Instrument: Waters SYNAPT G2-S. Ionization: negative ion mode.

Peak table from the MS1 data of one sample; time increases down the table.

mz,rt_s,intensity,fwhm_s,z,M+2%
327.1637,515,6.7e2,8,-,-
685.3774,515,5.2e2,19,-,-
423.1618,515,4.1e2,13,-,-
325.1482,516,8.1e2,25,-,-
307.2177,516,7.3e2,9,-,-
435.1351,516,7.2e2,14,-,-
283.1003,516,6.7e2,6,-,-
473.1178,516,6.0e2,13,-,-
1001.2565,516,5.6e2,16,-,-
581.3146,516,5.4e2,9,-,-
387.1937,516,4.6e2,6,-,-
362.8780,516,3.8e2,18,-,-
310.1543,516,3.1e2,5,-,-
191.9361,516,2.6e2,13,-,-
300.1528,517,6.0e2,36,-,-
231.9316,517,5.8e2,8,-,-
559.2932,517,4.5e2,10,-,-
448.1454,517,3.3e2,4,-,-
255.2324,517,3.2e2,9,-,-
405.1395,517,3.0e2,7,-,-
492.1433,518,8.7e2,29,-,-
379.2153,518,5.6e2,32,-,-
767.3908,518,4.2e2,8,-,-
780.5912,518,4.0e2,10,-,-
470.1192,518,3.6e2,13,-,-
686.3741,518,2.4e2,9,-,-
317.1759,519,7.4e2,6,-,-
499.1519,519,5.2e2,25,-,-
295.1601,519,3.9e2,16,-,-
488.1205,519,3.8e2,18,-,-
327.1957,520,1.1e3,11,-,-
409.1792,520,5.3e2,12,-,-
395.1078,520,4.3e2,15,-,-
225.1503,520,3.3e2,9,-,-
130.9651,520,3.0e2,14,-,-
413.0811,520,2.8e2,6,-,-
367.1542,521,1.1e3,11,-,-
354.2232,521,5.2e2,14,-,-
257.2107,521,4.2e2,12,-,-
601.0717,521,3.6e2,7,-,-
474.1018,521,2.4e2,6,-,-
218.0948,522,7.5e2,9,-,-
667.4207,522,7.4e2,5,-,-
355.1592,522,5.4e2,55,-,-
503.1672,522,5.3e2,42,-,-
359.1497,522,4.9e2,14,-,-
365.0779,522,4.6e2,8,-,-
461.1610,522,4.6e2,16,-,-
398.0812,522,3.6e2,12,-,-
536.1050,522,3.1e2,10,-,-
461.1289,523,9.7e2,5,-,-
307.2131,523,8.2e2,11,-,-
391.2523,523,8.1e2,19,-,-
649.3830,523,5.1e2,26,-,-
261.8503,523,4.8e2,28,-,-
473.1292,523,4.8e2,5,-,-
696.3860,523,4.5e2,20,-,-
509.1319,523,4.5e2,4,-,-
405.1438,523,4.1e2,8,-,-
564.1292,523,3.8e2,5,-,-
411.1767,523,3.3e2,10,-,-
233.1549,523,3.0e2,13,-,-
241.1812,523,2.6e2,13,-,-
343.2292,524,1.1e3,4,-,-
367.2170,524,9.8e2,13,-,-
429.1894,524,9.3e2,5,1,-
327.2164,524,5.6e2,9,-,-
671.3632,524,5.1e2,20,-,-
314.1748,524,4.8e2,7,-,-
478.1394,524,4.7e2,12,-,-
412.0952,524,4.4e2,17,-,-
269.2121,524,2.7e2,11,-,-
146.9219,524,2.6e2,9,-,-
441.1279,526,7.7e2,8,-,-
408.1913,526,5.7e2,17,-,-
441.2541,526,4.2e2,10,-,-
435.2757,526,4.1e2,11,-,-
361.1669,526,3.9e2,12,-,-
380.1616,526,3.6e2,10,-,-
475.1046,526,3.2e2,7,-,-
423.1775,526,3.0e2,10,-,-
449.2583,526,2.4e2,9,-,-
373.2038,527,6.4e2,36,-,-
330.9499,527,6.3e2,7,-,-
325.1477,527,4.9e2,14,-,-
395.1730,527,4.6e2,7,-,-
363.2233,527,4.5e2,12,-,-
377.2721,527,3.5e2,13,-,-
379.1800,527,3.5e2,8,-,-
737.3352,527,3.4e2,7,-,-
417.1603,527,3.2e2,8,-,-
412.1003,527,2.7e2,11,-,-
382.2360,528,7.0e2,16,-,-
473.1125,528,5.9e2,12,-,-
331.1241,528,4.5e2,7,-,-
377.1991,528,4.4e2,25,-,-
429.1789,528,4.2e2,6,-,-
741.3969,528,4.0e2,14,-,-
783.3389,529,5.4e2,30,-,-
431.2441,529,4.3e2,8,-,-
338.1875,529,3.7e2,14,-,-
685.3947,529,3.6e2,11,-,-
463.2301,529,3.2e2,10,-,-
832.5742,529,3.2e2,11,-,-
403.2107,530,9.9e2,5,-,-
455.1346,530,7.4e2,11,-,-
595.3300,530,5.9e2,9,-,-
466.3089,530,5.8e2,32,-,-
673.3641,530,5.2e2,16,-,-
483.2992,530,4.1e2,12,-,-
409.2768,530,3.9e2,10,-,-
488.0818,530,2.7e2,8,-,-
804.5922,531,7.4e2,11,-,-
459.1011,531,7.0e2,21,-,-
395.2657,531,6.7e2,13,-,-
738.3429,531,5.6e2,11,-,-
231.9322,531,5.4e2,22,-,-
354.2193,531,4.2e2,8,-,-
395.1324,531,3.9e2,14,-,-
651.3841,531,3.8e2,8,-,-
341.1791,532,1.0e3,27,-,-
397.0796,532,9.7e2,22,-,-
586.3402,532,9.4e2,8,-,-
711.3810,532,8.1e2,13,1,-
277.1817,532,6.3e2,5,-,-
866.6245,532,4.9e2,24,-,-
425.2602,532,4.8e2,12,-,-
283.2634,532,4.0e2,7,-,-
523.1301,532,3.2e2,12,-,-
447.9731,533,1.1e3,4,-,-
413.0045,533,9.9e2,5,-,-
323.1867,533,5.6e2,22,-,-
409.1872,533,5.5e2,8,-,-
235.0997,533,4.9e2,21,-,-
332.1943,533,4.8e2,10,-,-
297.0468,534,1.2e3,5,-,-
389.1950,534,8.3e2,10,-,-
721.3972,534,6.4e2,15,-,-
516.1128,534,5.6e2,39,-,-
688.4418,534,4.6e2,7,-,-
192.9284,534,4.5e2,11,-,-
441.1910,534,3.9e2,24,-,-
233.9326,534,3.8e2,9,-,-
435.1466,534,3.4e2,8,-,-
768.3621,534,2.9e2,7,-,-
713.4133,535,8.5e2,18,-,-
427.1126,535,7.2e2,34,-,-
601.2818,535,5.4e2,6,-,-
295.1375,535,5.3e2,44,-,-
502.1367,535,3.7e2,18,-,-
174.8632,535,3.6e2,26,-,-
327.2190,537,8.7e2,10,-,-
383.2417,537,6.1e2,13,-,-
215.1647,537,5.7e2,4,-,-
436.1824,537,5.7e2,38,-,-
581.5257,537,5.6e2,11,-,-
705.4022,537,5.5e2,23,-,-
348.1905,537,3.9e2,22,-,-
130.9659,537,3.6e2,10,-,-
422.2325,537,3.2e2,6,-,-
406.1464,537,3.0e2,8,-,-
303.1996,538,1.2e3,71,-,-
528.9952,538,5.8e2,13,-,-
450.1474,538,5.1e2,8,-,-
383.1893,538,5.1e2,10,-,-
530.1312,538,5.1e2,45,-,-
409.1805,538,4.6e2,10,-,-
782.3337,538,4.5e2,14,-,-
335.2134,539,1.0e3,8,-,-
342.2043,539,9.9e2,8,-,-
433.2593,539,9.8e2,12,-,-
485.1315,539,7.6e2,49,-,-
769.3897,539,6.9e2,13,-,-
263.2026,539,6.7e2,4,-,-
695.5108,539,6.5e2,4,-,-
454.1484,539,4.3e2,26,-,-
502.9980,539,3.9e2,7,-,-
1001.2532,539,3.7e2,8,-,-
271.0641,540,1.0e3,4,-,-
769.3972,540,1.0e3,12,-,-
1012.6331,540,9.6e2,6,-,-
441.1236,540,7.9e2,16,-,-
433.2635,540,7.6e2,18,-,-
382.2402,540,7.4e2,5,-,-
727.3742,540,6.1e2,48,-,-
249.1144,540,5.9e2,16,-,-
647.3844,540,5.6e2,9,-,-
526.9965,540,4.2e2,12,-,-
359.1482,540,3.9e2,12,-,-
500.9822,540,3.6e2,10,-,-
496.9887,540,3.2e2,8,-,-
1025.6476,541,1.1e3,6,1,-
299.1623,541,1.1e3,17,-,-
701.4340,541,8.8e2,13,-,-
738.3528,541,7.5e2,9,-,-
434.1424,541,7.3e2,9,-,-
1135.4950,541,5.7e2,6,-,-
494.3629,541,5.0e2,10,-,-
755.4414,541,4.8e2,6,-,-
377.1639,541,4.7e2,15,-,-
